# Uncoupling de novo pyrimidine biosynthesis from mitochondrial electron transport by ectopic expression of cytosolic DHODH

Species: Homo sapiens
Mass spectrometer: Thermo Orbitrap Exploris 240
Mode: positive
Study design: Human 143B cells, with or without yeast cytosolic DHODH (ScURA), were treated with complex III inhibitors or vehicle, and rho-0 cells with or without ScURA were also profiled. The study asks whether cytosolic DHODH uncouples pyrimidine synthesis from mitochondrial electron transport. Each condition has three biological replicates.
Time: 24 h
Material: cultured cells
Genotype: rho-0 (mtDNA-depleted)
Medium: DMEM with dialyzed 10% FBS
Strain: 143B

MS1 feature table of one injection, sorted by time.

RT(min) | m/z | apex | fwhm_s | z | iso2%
8.14 | 118.061 | 9.7e4 | 6 | - | -
8.14 | 456.201 | 9.3e4 | 8 | - | -
8.14 | 150.065 | 6.3e4 | 7 | - | -
8.14 | 565.085 | 6.1e4 | 6 | - | -
8.14 | 487.073 | 5.4e4 | 4 | - | -
8.16 | 417.143 | 3.5e5 | 10 | 1 | -
8.16 | 401.216 | 1.7e5 | 6 | - | -
8.16 | 473.139 | 1.4e5 | 10 | - | -
8.16 | 375.091 | 1.3e5 | 9 | - | -
8.16 | 311.599 | 9.6e4 | 3 | - | -
8.16 | 423.183 | 9.4e4 | 14 | - | -
8.16 | 117.066 | 6.9e4 | 36 | - | -
8.16 | 193.134 | 6.3e4 | 105 | - | -
8.16 | 264.055 | 6.3e4 | 8 | - | -
8.16 | 433.117 | 5.9e4 | 5 | - | -
8.18 | 228.037 | 2.7e5 | 10 | - | -
8.18 | 246.156 | 2.6e5 | 11 | - | -
8.18 | 176.103 | 2.4e5 | 8 | - | -
8.18 | 101.071 | 9.8e4 | 9 | - | -
8.18 | 237.196 | 9.7e4 | 49 | - | -
8.18 | 209.138 | 6.5e4 | 149 | - | -
8.19 | 159.076 | 1.2e5 | 6 | - | -
8.19 | 169.058 | 1.1e5 | 9 | - | -
8.19 | 364.000 | 6.8e4 | 6 | - | -
8.19 | 249.108 | 6.4e4 | 6 | - | -
8.19 | 198.085 | 6.2e4 | 6 | - | -
8.19 | 358.164 | 5.6e4 | 9 | - | -
8.21 | 330.073 | 9.2e5 | 20 | - | -
8.21 | 250.051 | 3.6e5 | 9 | - | -
8.21 | 192.024 | 1.2e5 | 9 | - | -
8.21 | 541.161 | 7.0e4 | 8 | - | -
8.21 | 563.230 | 6.2e4 | 21 | - | -
8.21 | 569.188 | 6.2e4 | 13 | - | -
8.22 | 548.172 | 3.0e5 | 9 | 1 | -
8.22 | 352.055 | 1.5e5 | 19 | - | -
8.22 | 348.071 | 1.3e5 | 13 | - | -
8.22 | 346.047 | 1.0e5 | 20 | - | -
8.22 | 156.981 | 9.7e4 | 36 | - | -
8.22 | 315.159 | 9.3e4 | 21 | - | -
8.22 | 445.165 | 8.8e4 | 6 | - | -
8.22 | 306.076 | 7.1e4 | 30 | - | -
8.22 | 541.189 | 5.5e4 | 6 | - | -
8.24 | 582.211 | 2.9e5 | 9 | 1 | -
8.24 | 576.194 | 1.8e5 | 18 | - | -
8.24 | 275.053 | 1.2e5 | 9 | - | -
8.24 | 490.177 | 9.8e4 | 16 | - | -
8.24 | 248.161 | 7.5e4 | 15 | - | -
8.24 | 172.097 | 5.9e4 | 321 | - | -
8.24 | 326.014 | 5.6e4 | 14 | - | -
8.24 | 680.481 | 5.2e4 | 45 | - | -
8.25 | 357.009 | 7.5e4 | 7 | - | -
8.27 | 276.167 | 2.7e5 | 11 | - | -
8.27 | 610.233 | 2.3e5 | 12 | 1 | -
8.27 | 568.185 | 1.7e5 | 21 | - | -
8.27 | 293.084 | 1.5e5 | 10 | - | -
8.27 | 331.077 | 1.1e5 | 20 | - | -
8.27 | 157.989 | 7.6e4 | 36 | - | -
8.27 | 361.075 | 7.6e4 | 11 | - | -
8.27 | 297.243 | 7.5e4 | 74 | - | -
8.28 | 378.069 | 4.2e5 | 10 | 1 | -
8.28 | 336.140 | 3.1e5 | 10 | - | -
8.28 | 358.122 | 2.8e5 | 9 | 1 | -
8.28 | 400.051 | 1.4e5 | 9 | - | -
8.28 | 355.012 | 1.1e5 | 9 | - | -
8.28 | 99.055 | 7.6e4 | 248 | - | -
8.28 | 251.097 | 6.9e4 | 13 | - | -
8.28 | 373.031 | 5.9e4 | 13 | - | -
8.28 | 714.726 | 5.3e4 | 6 | - | -
8.30 | 399.158 | 1.1e5 | 7 | - | -
8.30 | 89.107 | 8.4e4 | 31 | - | -
8.30 | 406.091 | 7.1e4 | 7 | - | -
8.30 | 399.167 | 6.7e4 | 12 | - | -
8.30 | 263.087 | 5.4e4 | 6 | - | -
8.30 | 145.050 | 5.4e4 | 15 | - | -
8.31 | 231.098 | 8.4e5 | 11 | 1 | -
8.31 | 173.021 | 6.4e5 | 9 | - | -
8.31 | 489.115 | 2.0e5 | 9 | 1 | -
8.31 | 98.984 | 1.5e5 | 9 | - | -
8.31 | 302.064 | 1.0e5 | 10 | - | -
8.31 | 232.987 | 8.5e4 | 13 | - | -
8.31 | 99.786 | 7.5e4 | 7 | - | -
8.31 | 252.973 | 7.4e4 | 10 | - | -
8.31 | 324.046 | 6.6e4 | 12 | - | -
8.31 | 370.967 | 6.0e4 | 8 | - | -
8.31 | 367.017 | 5.4e4 | 5 | - | -
8.33 | 195.003 | 3.9e5 | 9 | - | -
8.33 | 298.097 | 3.3e5 | 15 | 1 | -
8.33 | 184.069 | 3.2e5 | 8 | - | -
8.33 | 388.999 | 1.1e5 | 7 | - | -
8.33 | 116.034 | 8.5e4 | 15 | - | -
8.33 | 442.186 | 8.4e4 | 9 | - | -
8.33 | 306.059 | 7.3e4 | 7 | - | -
8.33 | 323.002 | 6.6e4 | 8 | - | -
8.33 | 272.980 | 6.2e4 | 9 | - | -
8.33 | 361.978 | 6.1e4 | 7 | - | -
8.33 | 834.292 | 5.5e4 | 10 | - | -
8.33 | 383.960 | 5.4e4 | 7 | - | -
8.35 | 250.094 | 6.1e5 | 13 | - | -
8.35 | 216.985 | 2.9e5 | 10 | - | -
8.35 | 230.991 | 2.0e5 | 12 | - | -
8.35 | 272.258 | 1.0e5 | 285 | - | -
8.35 | 354.123 | 5.2e4 | 13 | - | -
8.36 | 187.001 | 1.3e5 | 12 | - | -
8.36 | 707.222 | 7.8e4 | 12 | - | -
8.36 | 158.986 | 7.6e4 | 36 | - | -
8.36 | 188.997 | 5.8e4 | 12 | - | -
8.36 | 298.101 | 5.1e4 | 8 | - | -
8.38 | 178.009 | 2.3e5 | 12 | - | -
8.38 | 205.082 | 1.9e5 | 13 | - | -
8.38 | 199.180 | 1.0e5 | 383 | - | -
8.38 | 320.079 | 9.6e4 | 12 | - | -
8.39 | 476.161 | 1.4e5 | 12 | - | -
8.39 | 275.135 | 1.4e5 | 9 | - | -
8.39 | 271.104 | 6.1e4 | 12 | - | -
8.41 | 388.182 | 3.0e5 | 20 | - | -
8.41 | 842.203 | 1.5e5 | 6 | - | -
8.41 | 777.418 | 1.3e5 | 13 | - | -
8.41 | 206.139 | 1.1e5 | 14 | - | -
8.41 | 329.973 | 6.4e4 | 7 | - | -
8.41 | 184.980 | 5.8e4 | 18 | - | -
8.42 | 276.119 | 4.6e5 | 12 | 1 | -
8.42 | 360.150 | 3.0e5 | 23 | - | -
8.42 | 381.080 | 2.4e5 | 17 | - | -
8.42 | 325.113 | 2.2e5 | 17 | - | -
8.42 | 163.060 | 1.0e5 | 19 | - | -
8.42 | 313.176 | 7.2e4 | 40 | - | -
8.42 | 236.073 | 6.2e4 | 24 | - | -
8.42 | 195.138 | 5.2e4 | 148 | - | -
8.44 | 186.078 | 1.1e5 | 11 | - | -
8.44 | 261.121 | 1.0e5 | 24 | - | -
8.44 | 216.066 | 9.4e4 | 23 | - | -
8.44 | 307.991 | 9.0e4 | 7 | - | -
8.44 | 284.053 | 7.4e4 | 18 | - | -
8.44 | 282.118 | 6.1e4 | 15 | - | -
8.46 | 630.071 | 6.4e5 | 9 | 1 | -
8.46 | 343.124 | 3.5e5 | 19 | 1 | -
8.46 | 841.618 | 2.8e5 | 16 | - | -
8.46 | 652.053 | 2.6e5 | 9 | 1 | -
8.46 | 306.181 | 1.9e5 | 37 | - | -
8.46 | 275.171 | 1.9e5 | 16 | - | -
8.46 | 193.008 | 1.8e5 | 9 | - | -
8.47 | 184.076 | 3.8e5 | 5 | - | -
8.47 | 625.116 | 2.4e5 | 10 | 1 | -
8.47 | 172.116 | 1.9e5 | 47 | - | -
8.47 | 187.071 | 1.8e5 | 8 | - | -
8.47 | 282.035 | 1.6e5 | 8 | - | -
8.47 | 446.187 | 1.1e5 | 15 | - | -
8.47 | 198.007 | 1.0e5 | 13 | - | -
8.47 | 212.100 | 9.1e4 | 32 | - | -
8.47 | 122.081 | 8.7e4 | 25 | - | -
8.47 | 67.566 | 8.6e4 | 10 | - | -
8.47 | 422.036 | 8.6e4 | 10 | - | -
8.47 | 834.371 | 6.9e4 | 15 | - | -
8.47 | 296.990 | 6.0e4 | 9 | - | -
8.47 | 213.101 | 5.7e4 | 17 | - | -
8.47 | 674.035 | 5.6e4 | 8 | - | -
8.49 | 260.053 | 4.6e5 | 9 | - | -
8.49 | 842.036 | 2.5e5 | 24 | - | -
8.49 | 204.087 | 2.4e5 | 12 | - | -
8.49 | 162.998 | 2.2e5 | 11 | - | -
8.49 | 777.032 | 1.7e5 | 8 | - | -
8.49 | 212.102 | 1.4e5 | 28 | - | -
8.49 | 184.069 | 1.4e5 | 10 | - | -
8.49 | 405.010 | 7.3e4 | 12 | - | -
8.49 | 257.007 | 6.2e4 | 12 | - | -
8.49 | 347.167 | 6.0e4 | 8 | - | -
8.49 | 181.122 | 5.1e4 | 23 | - | -
8.50 | 777.264 | 2.0e5 | 8 | - | -
8.50 | 213.095 | 1.3e5 | 33 | - | -
8.50 | 611.103 | 9.2e4 | 14 | - | -
8.50 | 303.006 | 6.6e4 | 11 | - | -
8.52 | 841.868 | 3.1e5 | 19 | - | -
8.52 | 226.180 | 2.1e5 | 26 | - | -
8.52 | 842.119 | 1.8e5 | 13 | - | -
8.52 | 777.341 | 1.5e5 | 12 | - | -
8.52 | 196.080 | 1.0e5 | 37 | - | -
8.52 | 241.031 | 9.0e4 | 10 | - | -
8.52 | 285.200 | 8.5e4 | 26 | - | -
8.52 | 815.604 | 6.8e4 | 24 | - | -
8.52 | 687.083 | 6.3e4 | 7 | - | -
8.52 | 257.042 | 6.2e4 | 11 | - | -
8.52 | 331.202 | 5.2e4 | 65 | - | -
8.53 | 841.785 | 3.8e5 | 11 | - | -
8.53 | 841.952 | 3.1e5 | 30 | - | -
8.53 | 262.103 | 2.3e5 | 11 | 1 | -
8.53 | 324.059 | 1.6e5 | 10 | - | -
8.53 | 191.066 | 1.5e5 | 8 | - | -
8.53 | 215.094 | 7.6e4 | 26 | - | -
8.53 | 584.010 | 5.4e4 | 7 | - | -
8.53 | 356.192 | 5.2e4 | 367 | - | -
8.53 | 168.069 | 5.0e4 | 26 | - | -
8.55 | 615.155 | 3.3e5 | 11 | 1 | -
8.55 | 604.001 | 1.1e5 | 11 | - | -
8.55 | 519.179 | 1.1e5 | 34 | - | -
8.55 | 639.125 | 9.8e4 | 12 | - | -
8.55 | 465.993 | 8.5e4 | 12 | - | -
8.55 | 842.286 | 7.8e4 | 31 | - | -
8.55 | 704.169 | 7.8e4 | 7 | - | -
8.55 | 633.085 | 6.4e4 | 11 | - | -
8.55 | 896.863 | 5.9e4 | 8 | - | -
